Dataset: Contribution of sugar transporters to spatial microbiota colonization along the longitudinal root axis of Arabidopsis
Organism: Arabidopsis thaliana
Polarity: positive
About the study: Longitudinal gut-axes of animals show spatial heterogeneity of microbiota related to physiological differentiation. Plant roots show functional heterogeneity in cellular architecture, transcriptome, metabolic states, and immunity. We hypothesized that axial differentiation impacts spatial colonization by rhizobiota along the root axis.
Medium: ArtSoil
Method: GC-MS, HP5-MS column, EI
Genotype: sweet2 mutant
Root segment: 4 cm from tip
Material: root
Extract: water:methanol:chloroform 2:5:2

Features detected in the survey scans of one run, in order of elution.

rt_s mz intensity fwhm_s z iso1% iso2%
875 361.1 3.1e3 2 - - -
875 145.0 3.0e3 2 - - -
875 233.1 3.0e3 2 - - -
875 291.1 2.7e3 3 - - -
875 222.1 2.1e3 2 - - -
875 273.0 2.0e3 2 - - -
876 204.1 1.9e4 2 - - -
876 319.2 1.9e4 2 1 34 18
876 117.0 1.5e4 2 - - -
876 191.1 1.3e4 2 1 21 13
876 143.0 9.7e3 2 - - -
876 277.1 8.4e3 3 1 28 17
876 335.1 7.8e3 2 1 27 13
876 230.1 6.3e3 2 - - -
876 85.0 4.6e3 2 - - -
876 104.0 4.1e3 3 - - -
876 155.0 4.0e3 2 - - -
876 105.0 3.2e3 5 - - -
876 271.0 3.1e3 2 - - -
876 118.0 3.0e3 2 - - -
876 87.0 2.8e3 2 - - -
876 119.0 2.5e3 3 - - -
876 197.0 2.5e3 2 - - -
876 304.1 2.3e3 2 - - -
876 177.0 2.0e3 3 - - -
876 174.1 1.9e4 2 - - -
876 317.1 1.8e4 2 - - -
876 72.1 1.6e4 2 - - -
876 262.1 1.6e4 2 - - -
876 202.1 1.6e4 2 - - -
876 116.0 1.3e4 2 - - -
876 101.0 1.2e4 2 - - -
876 99.0 1.2e4 2 - - -
876 159.0 1.2e4 2 - - -
876 259.1 1.1e4 2 - - -
876 203.1 9.8e3 2 - - -
876 246.1 9.6e3 2 - - -
876 158.0 9.6e3 2 - - -
876 102.0 9.6e3 2 - - -
876 115.0 9.0e3 2 - - -
876 263.1 8.0e3 2 1 29 14
876 318.1 8.0e3 2 - - -
876 231.1 7.0e3 2 - - -
876 175.0 6.7e3 2 - - -
876 86.0 6.1e3 2 - - -
876 302.1 5.8e3 2 - - -
876 257.1 5.7e3 2 - - -
876 329.1 5.6e3 2 - - -
876 216.1 5.2e3 2 - - -
876 200.1 4.9e3 2 - - -
876 160.0 4.4e3 2 - - -
876 70.0 4.3e3 2 - - -
876 289.1 3.6e3 2 - - -
876 285.1 3.6e3 2 - - -
876 232.1 3.2e3 2 - - -
876 144.0 3.1e3 2 - - -
876 135.0 3.1e3 3 - - -
876 228.0 3.0e3 2 - - -
876 156.0 2.8e3 2 - - -
876 161.0 2.6e3 2 - - -
876 170.0 2.6e3 2 - - -
876 113.0 2.5e3 3 - - -
876 71.1 2.4e3 3 - - -
876 176.0 2.2e3 2 - - -
876 445.2 2.2e3 2 - - -
876 172.1 1.9e4 2 - - -
876 132.0 1.4e4 2 - - -
876 242.1 9.1e3 2 - - -
876 288.1 7.6e3 2 - - -
876 215.1 6.8e3 2 - - -
876 315.1 6.4e3 2 - - -
876 260.1 6.3e3 2 - - -
876 186.1 6.1e3 2 - - -
876 303.1 6.1e3 2 - - -
876 84.0 5.7e3 2 - - -
876 314.1 4.7e3 2 - - -
876 199.1 4.5e3 2 - - -
876 114.0 3.9e3 3 - - -
876 142.0 3.6e3 9 - - -
876 141.0 3.5e3 2 - - -
876 214.0 3.2e3 2 - - -
876 198.0 3.2e3 2 - - -
876 213.0 2.7e3 2 - - -
876 241.0 2.6e3 2 - - -
876 185.0 2.6e3 2 - - -
876 341.1 2.1e3 2 - - -
876 61.0 2.0e3 3 - - -
876 272.1 2.0e3 2 - - -
877 364.2 4.3e3 2 - - -
878 428.2 1.6e4 2 1 41 26
879 520.3 7.7e3 2 1 31 11
879 503.3 5.2e3 2 1 47 24
879 403.2 5.0e3 2 - - -
879 404.2 2.4e3 3 - - -
879 160.0 6.0e3 2 - - -
881 236.0 3.2e3 2 1 22 14
881 379.1 3.3e3 2 1 27 15
882 295.1 5.3e3 2 - - -
882 203.1 7.6e3 3 - - -
882 146.0 6.6e3 3 - - -
